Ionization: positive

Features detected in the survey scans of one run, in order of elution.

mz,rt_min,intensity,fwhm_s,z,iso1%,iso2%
258.889,18.71,2.8e1,5,-,-,-
115.967,18.71,4.1e0,5,-,-,-
164.955,18.71,3.0e0,5,-,-,-
186.962,18.72,2.9e1,6,-,-,-
246.870,18.72,2.2e1,7,-,-,-
235.869,18.72,1.3e1,4,-,-,-
186.956,18.73,3.1e1,4,-,-,-
139.964,18.74,2.7e1,5,-,-,-
114.971,18.74,1.7e1,15,-,-,-
195.912,18.74,8.1e0,11,-,-,-
290.888,18.74,3.0e0,6,-,-,-
119.942,18.75,3.0e0,5,-,-,-
135.949,18.76,2.3e1,6,-,-,-
138.972,18.78,4.1e0,5,-,-,-
182.980,18.79,2.3e1,4,-,-,-
159.970,18.82,2.4e1,8,-,-,-
107.953,18.82,1.3e1,9,-,-,-
137.965,18.83,6.1e0,7,-,-,-
148.934,18.84,3.0e0,5,-,-,-
111.029,18.85,4.1e0,5,-,-,-
116.957,18.85,3.0e0,4,-,-,-
262.856,18.86,8.1e0,3,-,-,-
106.992,18.86,5.1e0,3,-,-,-
140.966,18.87,7.5e0,5,-,-,-
421.808,18.87,3.0e0,4,-,-,-
258.892,18.87,2.3e1,9,-,-,-
135.945,18.88,3.2e1,5,-,-,-
146.939,18.88,2.1e1,8,-,-,-
102.094,18.88,7.9e0,6,-,-,-
130.970,18.89,3.7e1,14,-,-,-
246.868,18.90,1.7e1,9,-,-,-
195.912,18.90,6.1e0,3,-,-,-
117.939,18.91,3.3e1,21,-,-,-
186.961,18.92,3.4e1,22,-,-,-
111.971,18.92,8.8e0,9,-,-,-
101.969,18.92,5.6e0,4,-,-,-
155.010,18.92,8.1e0,5,-,-,-
139.032,18.92,4.1e0,3,-,-,-
262.864,18.93,1.0e1,3,-,-,-
471.798,18.94,4.1e0,4,-,-,-
